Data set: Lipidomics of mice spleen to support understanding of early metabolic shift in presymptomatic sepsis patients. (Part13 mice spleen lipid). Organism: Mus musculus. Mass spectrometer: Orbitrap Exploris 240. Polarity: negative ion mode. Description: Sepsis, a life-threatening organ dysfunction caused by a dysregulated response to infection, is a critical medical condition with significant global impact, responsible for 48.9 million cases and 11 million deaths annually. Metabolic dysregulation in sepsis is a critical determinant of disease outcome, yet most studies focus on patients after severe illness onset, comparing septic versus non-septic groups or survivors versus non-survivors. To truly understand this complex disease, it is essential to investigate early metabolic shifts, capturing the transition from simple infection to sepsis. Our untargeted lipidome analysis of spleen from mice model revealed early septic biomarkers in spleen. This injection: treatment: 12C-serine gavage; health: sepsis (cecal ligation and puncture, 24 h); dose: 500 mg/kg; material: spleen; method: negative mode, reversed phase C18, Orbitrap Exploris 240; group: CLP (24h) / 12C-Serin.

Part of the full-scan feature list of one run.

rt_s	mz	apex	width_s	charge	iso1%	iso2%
817	1055.619	6.0e5	5	1	54	-
817	874.665	5.9e5	5	1	63	-
817	1061.637	5.1e5	5	-	-	-
817	1016.724	4.2e5	4	-	-	-
817	201.071	3.1e5	6	-	-	-
817	1009.623	2.6e5	4	2	88	-
817	1199.284	1.0e6	4	-	-	-
817	987.632	9.2e5	5	1	73	-
817	879.214	6.7e5	3	-	-	-
817	877.216	5.6e5	4	-	-	-
817	1324.189	3.9e5	4	1	77	-
817	227.495	3.6e5	6	-	-	-
817	983.619	3.4e5	7	-	-	-
817	1228.219	2.9e5	7	-	-	-
817	1198.283	2.5e5	3	-	-	-
818	915.632	5.4e5	5	1	44	48
818	941.635	3.2e5	5	-	-	-
819	861.183	7.2e5	3	1	68	55
819	1277.204	5.2e5	5	-	-	-
819	908.228	4.6e5	4	-	-	-
819	860.637	4.4e5	6	1	78	-
819	942.648	3.6e5	5	-	-	-
819	834.621	3.2e5	4	-	-	-
819	821.631	2.9e5	5	-	-	-
819	1090.125	2.4e5	7	-	-	-
819	1322.187	2.3e5	5	1	111	-
819	1254.147	1.0e6	9	1	89	75
819	593.122	8.3e5	5	1	62	43
819	1097.202	5.7e5	7	-	-	-
819	1268.161	4.9e5	2	-	-	-
819	961.617	3.2e5	3	-	-	-
819	1314.157	2.5e5	3	-	-	-
819	889.197	2.5e5	2	-	-	-
820	1098.202	7.3e5	5	1	95	88
820	1020.221	7.1e5	5	-	-	-
820	1252.149	6.3e5	10	1	106	-
820	944.203	3.6e5	4	1	77	43
820	967.634	3.4e5	4	-	-	-
820	1181.189	3.3e5	9	-	-	-
820	730.575	2.7e5	5	1	72	-
820	1009.130	2.2e5	7	-	-	-
820	1023.217	2.1e5	4	-	-	-
820	936.111	1.9e5	3	-	-	-
820	1029.603	1.9e5	2	-	-	-
820	1259.142	1.7e5	5	-	-	-
820	984.621	1.7e5	3	-	-	-
821	1161.226	8.1e5	5	1	94	-
821	657.512	3.6e5	3	-	-	-
821	729.473	2.9e5	3	-	-	-
821	1267.235	2.8e5	10	-	-	-
821	1292.172	2.3e5	11	-	-	-
821	210.950	1.9e5	16	-	-	-
821	1183.200	1.4e5	3	-	-	-
821	1216.140	1.4e5	3	-	-	-
821	725.499	1.2e5	3	-	-	-
821	1160.238	5.9e5	3	-	-	-
821	1159.238	4.3e5	4	-	-	-
821	738.369	3.1e5	3	1	58	51
821	728.341	2.7e5	3	-	-	-
821	491.359	2.5e5	10	1	35	-
821	730.338	2.4e5	3	1	52	-
821	1213.158	2.0e5	8	-	-	-
821	1227.221	1.8e5	4	-	-	-
821	239.949	1.5e5	14	-	-	-
821	830.606	1.3e5	4	-	-	-
822	1278.099	6.8e5	7	1	107	85
822	1277.097	5.1e5	7	-	-	-
822	1369.150	1.9e5	7	-	-	-
822	883.690	1.5e5	5	1	62	-
823	780.590	7.6e5	5	1	52	13
823	754.575	3.0e5	7	1	48	-
823	886.654	2.4e5	5	1	66	-
823	256.955	1.7e5	15	-	-	-
823	225.897	1.3e5	15	-	-	-
823	215.868	1.5e5	13	-	-	-
824	261.892	2.0e5	13	-	-	-
824	769.623	1.9e5	4	1	53	-
824	341.049	1.4e5	15	-	-	-
824	263.889	1.3e5	13	-	-	-
825	1076.117	8.0e5	3	1	64	48
825	1074.117	5.3e5	3	1	86	-
825	1065.221	5.2e5	3	1	100	87
825	1084.148	3.9e5	3	-	-	-
825	1207.060	2.1e5	6	1	54	36
825	936.670	1.7e5	5	1	73	-
825	1064.090	1.4e5	3	-	-	-
825	1205.059	1.4e5	5	1	103	-
825	1066.088	2.3e5	3	1	64	70
825	1449.971	1.6e5	3	-	-	-
825	1451.970	1.3e5	3	-	-	-
826	1339.069	1.5e5	4	-	-	-
826	607.328	1.3e5	14	-	-	-
826	372.901	1.3e5	14	-	-	-
827	1042.121	7.6e5	4	1	70	49
827	1040.122	6.7e5	4	1	92	-
827	1179.199	4.7e5	4	1	88	-
827	1050.150	4.5e5	4	1	87	81
827	521.082	3.7e5	4	1	34	28
827	977.231	3.4e5	4	1	93	76
827	964.211	3.3e5	4	-	-	-
827	1032.091	3.1e5	4	1	81	59
827	1030.092	2.1e5	4	1	103	-
827	1071.167	2.0e5	4	-	-	-
827	863.183	2.0e5	3	1	43	-
827	715.572	1.9e5	4	-	-	-
827	1430.119	1.7e5	10	1	78	-
827	910.652	1.4e5	4	-	-	-
827	1174.199	1.3e5	7	-	-	-
827	1243.077	1.3e5	5	-	-	-
827	1154.190	6.2e5	5	1	78	51
827	1151.188	6.2e5	5	1	99	-
827	1387.999	2.1e5	3	1	113	-
827	861.183	2.0e5	4	-	-	-
827	661.109	1.9e5	3	1	55	-
827	862.185	1.9e5	3	-	-	-
827	316.948	1.7e5	14	-	-	-
827	1193.098	1.4e5	9	1	80	-
827	1206.096	1.4e5	3	-	-	-
827	1191.098	1.4e5	7	-	-	-
828	207.837	2.1e5	9	-	-	-
828	205.840	2.0e5	10	-	-	-
828	1077.188	1.9e5	5	1	59	67
828	1176.104	1.6e5	5	1	72	-
828	1076.189	1.5e5	6	-	-	-
828	1174.109	1.3e5	5	1	96	-
829	949.163	5.5e5	6	1	89	83
829	1039.215	4.1e5	6	1	92	87
829	1323.107	1.4e5	5	1	117	-
829	1075.189	1.3e5	6	-	-	-
830	655.563	5.8e5	3	1	51	19
830	628.544	5.0e5	3	1	47	49
830	772.586	3.9e5	5	1	50	-
830	654.560	3.9e5	4	-	-	-
830	221.842	2.0e5	14	-	-	-
830	912.672	1.7e5	6	1	47	-
830	732.576	3.3e5	3	-	-	-
830	1009.130	1.8e5	4	-	-	-
830	1114.227	1.7e5	5	-	-	-
830	1340.067	1.3e5	8	-	-	-
830	568.088	1.3e5	3	-	-	-
831	990.646	7.3e5	4	1	49	-
831	1094.220	7.0e5	4	-	-	-
831	1145.090	4.2e5	4	1	96	94
831	1173.225	3.8e5	4	1	42	-
831	1101.255	3.7e5	3	1	78	88
831	706.560	3.2e5	3	-	-	-
831	1096.219	2.8e5	4	-	-	-
831	912.624	2.7e5	4	1	68	56
831	984.630	2.6e5	4	1	63	-
831	1379.107	2.6e5	4	1	127	-
831	927.677	2.5e5	5	1	51	-
831	867.649	2.2e5	3	1	52	-
831	1122.238	2.1e5	6	-	-	-
831	1012.201	2.0e5	3	-	-	-
831	939.645	2.0e5	4	1	51	-
831	1010.131	2.0e5	4	1	96	54
831	980.615	1.9e5	4	-	-	-
831	803.105	1.8e5	5	-	-	-
831	1021.576	1.7e5	3	1	84	-
831	804.105	1.7e5	4	-	-	-
831	1006.620	1.7e5	3	1	76	-
831	1192.099	1.7e5	5	-	-	-
831	906.634	1.6e5	3	-	-	-
831	805.105	1.6e5	3	-	-	-
831	938.634	1.5e5	3	-	-	-
831	1074.602	1.4e5	3	-	-	-
831	1052.616	1.4e5	3	1	98	-
831	1057.045	1.3e5	7	1	56	-
831	894.157	1.3e5	5	-	-	-
831	808.668	1.3e5	3	-	-	-
831	893.156	1.3e5	5	-	-	-
832	461.116	3.8e5	3	-	-	-
832	1248.219	3.2e5	5	1	116	81
832	221.025	3.0e5	19	-	-	-
832	953.589	2.9e5	4	1	68	-
832	798.602	2.8e5	4	1	55	-
832	1058.633	2.6e5	4	1	57	-
832	1247.221	2.6e5	5	-	-	-
832	528.450	2.3e5	3	-	-	-
832	493.242	2.2e5	14	-	-	-
832	1163.218	2.2e5	3	-	-	-
832	943.560	1.6e5	4	1	75	-
832	1189.764	1.5e5	5	1	70	-
832	933.531	1.3e5	5	1	55	79
832	1398.031	1.3e5	8	1	134	-
832	818.628	9.2e5	3	1	51	46
832	527.447	4.0e5	4	-	-	-
832	964.631	2.2e5	4	1	49	-
833	896.643	8.5e5	3	1	52	20
833	1264.142	3.8e5	10	1	96	74
833	1266.231	3.5e5	7	-	-	-
833	219.845	2.9e5	14	-	-	-
833	833.674	2.1e5	5	1	65	-
833	299.002	2.0e5	14	-	-	-
833	1383.872	1.8e5	3	1	67	-
833	502.137	1.6e5	14	-	-	-
834	703.581	5.4e5	3	1	51	-
834	779.492	4.4e5	3	-	-	-
834	1263.139	3.0e5	11	-	-	-
834	789.521	2.7e5	3	-	-	-
